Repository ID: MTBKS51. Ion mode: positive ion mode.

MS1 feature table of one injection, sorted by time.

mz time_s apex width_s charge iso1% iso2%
498.507 899 3.5e1 11 - - -
541.451 899 3.4e1 3 - - -
632.608 899 3.2e1 12 - - -
584.487 900 6.6e1 3 - - -
522.501 900 6.3e1 3 - - -
517.456 900 3.3e1 4 - - -
480.460 900 1.0e2 7 - - -
440.365 900 8.9e1 3 - - -
548.526 900 5.9e1 5 - - -
746.574 900 5.5e1 26 - - -
608.611 900 4.4e1 4 - - -
462.408 900 3.8e1 15 - - -
509.492 900 3.5e1 5 - - -
492.462 901 9.1e1 9 - - -
438.397 901 8.7e1 12 1 46 -
401.291 901 7.1e1 10 - - -
495.472 901 5.0e1 4 - - -
142.992 901 4.9e1 4 - - -
379.308 901 4.8e1 10 - - -
117.963 901 3.1e1 6 - - -
521.487 901 3.9e1 11 - - -
245.884 901 3.7e1 3 - - -
650.662 901 3.4e1 7 - - -
466.439 902 9.4e1 3 - - -
502.441 902 5.7e1 14 - - -
507.473 902 5.6e1 10 - - -
453.795 902 3.9e1 12 - - -
672.538 902 3.8e1 11 - - -
634.634 902 3.5e1 5 - - -
183.967 902 3.4e1 6 - - -
115.967 902 6.8e1 21 - - -
145.959 902 5.5e1 24 - - -
592.580 902 4.3e1 11 - - -
391.304 902 3.5e1 5 - - -
549.510 902 3.5e1 7 - - -
503.443 902 3.4e1 8 - - -
513.419 902 3.2e1 3 - - -
530.474 903 7.6e1 9 - - -
149.955 903 5.4e1 16 - - -
618.602 903 4.8e1 13 - - -
465.413 903 4.6e1 4 - - -
586.465 903 4.5e1 6 - - -
426.410 903 4.4e1 6 - - -
565.555 903 3.6e1 7 - - -
587.513 903 3.0e1 6 - - -
804.612 903 3.0e1 5 - - -
532.494 903 6.8e1 11 - - -
540.448 903 6.4e1 10 - - -
524.511 903 5.3e1 3 - - -
142.995 903 5.0e1 3 - - -
527.433 903 4.9e1 3 - - -
588.559 903 3.7e1 6 - - -
435.374 903 3.2e1 5 - - -
478.441 904 9.4e1 17 - - -
144.986 904 7.4e1 16 - - -
490.443 904 6.8e1 14 - - -
584.494 904 6.6e1 6 - - -
493.462 904 6.5e1 23 - - -
456.459 904 5.3e1 28 - - -
475.412 904 5.2e1 11 - - -
554.447 904 3.5e1 4 - - -
156.995 904 3.4e1 8 - - -
466.433 904 1.1e2 3 - - -
551.526 904 4.3e1 8 - - -
659.519 904 3.7e1 4 - - -
660.505 904 3.0e1 8 - - -
536.524 905 7.3e1 9 - - -
604.578 905 6.2e1 4 - - -
507.479 905 5.9e1 7 - - -
481.459 905 5.8e1 17 - - -
495.470 905 5.4e1 3 - - -
562.531 905 5.2e1 12 - - -
505.462 905 4.8e1 10 - - -
498.502 905 4.6e1 4 - - -
477.430 905 4.4e1 4 - - -
659.529 905 4.3e1 6 - - -
632.606 905 3.8e1 4 - - -
662.646 905 3.1e1 4 - - -
419.345 905 5.0e1 4 - - -
525.517 905 3.7e1 9 - - -
178.994 905 3.1e1 8 - - -
464.427 906 7.8e1 23 - - -
335.277 906 6.2e1 8 - - -
571.480 906 5.8e1 7 - - -
578.563 906 5.7e1 6 - - -
531.464 906 4.7e1 8 - - -
517.454 906 4.4e1 4 - - -
379.313 906 4.1e1 4 - - -
336.311 906 3.0e1 3 - - -
614.500 906 1.0e2 4 - - -
366.324 906 6.5e1 26 - - -
552.547 906 6.1e1 9 - - -
445.326 906 5.6e1 5 - - -
484.489 906 4.8e1 4 - - -
620.628 906 4.1e1 4 - - -
515.443 906 3.4e1 3 - - -
409.359 906 3.1e1 3 - - -
449.383 906 3.0e1 6 - - -
141.961 907 1.1e2 5 - - -
529.446 907 7.2e1 21 - - -
